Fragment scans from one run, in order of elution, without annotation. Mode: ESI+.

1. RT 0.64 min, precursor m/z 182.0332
- 159.0173 (13)
- 141.0065 (11)
- 136.0012 (96)
- 117.9906 (100)
- 99.9799 (8)
- 82.9451 (5)
- 80.9481 (4)

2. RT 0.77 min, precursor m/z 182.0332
- 159.0165 (15)
- 141.0065 (12)
- 136.0012 (97)
- 117.9905 (100)
- 99.9799 (7)

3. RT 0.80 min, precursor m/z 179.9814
- 179.9799 (55)
- 174.9875 (4)
- 174.9744 (4)
- 157.0181 (10)
- 156.9751 (9)
- 156.9638 (3)
- 118.0350 (36)
- 100.0244 (100)
- 82.0139 (16)
- 80.9479 (3)

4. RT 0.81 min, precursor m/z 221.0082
- 221.0082 (5)
- 202.9969 (9)
- 197.9918 (100)
- 192.9479 (4)
- 179.9813 (97)
- 174.9381 (3)
- 161.9709 (2)
- 118.0350 (15)
- 100.0244 (42)
- 82.0140 (10)

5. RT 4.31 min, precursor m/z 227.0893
- 227.0893 (36)
- 209.1651 (32)
- 169.0861 (3)
- 158.9642 (3)
- 149.0965 (2)
- 123.0807 (4)
- 109.0648 (2)
- 100.1122 (100)
- 90.9768 (25)
- 83.0859 (4)

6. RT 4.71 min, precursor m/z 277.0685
- 277.0682 (100)
- 253.9748 (2)
- 230.9576 (15)
- 212.9468 (12)
- 210.9590 (2)
- 186.0930 (2)
- 84.9598 (7)
- 84.9283 (2)

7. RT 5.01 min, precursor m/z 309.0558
- 251.1254 (2)
- 241.0685 (100)
- 221.0400 (3)
- 197.0403 (7)
- 181.0472 (36)
- 177.0341 (5)
- 159.0655 (7)
- 90.9767 (32)

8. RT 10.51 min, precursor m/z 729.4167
- 729.4169 (100)
- 711.4062 (6)
- 649.4504 (81)
- 587.4113 (19)
- 543.3882 (6)
- 237.1098 (7)
- 195.0987 (7)
- 181.0835 (7)
- 137.0570 (7)
- 123.0418 (22)

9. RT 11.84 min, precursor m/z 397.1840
- 397.1804 (80)
- 267.1208 (24)
- 237.1101 (46)
- 209.0788 (100)
- 207.0994 (16)
- 193.0838 (30)
- 179.0679 (10)
- 137.0575 (21)
- 123.0418 (52)
- 121.0625 (11)

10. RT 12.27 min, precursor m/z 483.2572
- 483.2575 (71)
- 295.1516 (57)
- 237.1100 (71)
- 235.1309 (21)
- 195.0990 (30)
- 193.0831 (21)
- 181.0837 (36)
- 179.0679 (22)
- 137.0573 (30)
- 123.0418 (100)

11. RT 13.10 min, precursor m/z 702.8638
- 430.9161 (5)
- 362.9251 (19)
- 294.9378 (6)
- 226.9747 (5)
- 226.9517 (100)
- 226.9303 (7)
- 226.8974 (4)
- 200.9521 (4)
- 158.9644 (39)
- 90.9767 (36)

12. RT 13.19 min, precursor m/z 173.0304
- 173.0302 (4)
- 150.0142 (100)
- 149.9405 (10)
- 132.0036 (18)
- 131.9298 (3)
- 122.0193 (60)
- 99.0033 (11)
- 97.0077 (2)
- 90.9033 (3)

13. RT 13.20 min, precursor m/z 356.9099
- 288.9223 (29)
- 220.9348 (77)
- 209.0784 (3)
- 208.9111 (2)
- 90.9768 (100)
- 80.9477 (4)

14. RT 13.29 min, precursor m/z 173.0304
- 173.0301 (3)
- 150.0143 (100)
- 149.9405 (10)
- 132.0037 (19)
- 131.9299 (3)
- 122.0193 (60)
- 99.0034 (11)
- 97.0077 (2)
- 90.9034 (4)

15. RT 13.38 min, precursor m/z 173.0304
- 173.0304 (3)
- 150.0143 (100)
- 149.9812 (2)
- 149.9406 (15)
- 132.0037 (19)
- 131.9299 (4)
- 122.0193 (59)
- 99.0034 (10)
- 90.9034 (6)

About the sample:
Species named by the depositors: Coral
Acquired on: Q Exactive
Dataset: Coral Organelles
Keywords: Coral, non-targted metabolomics
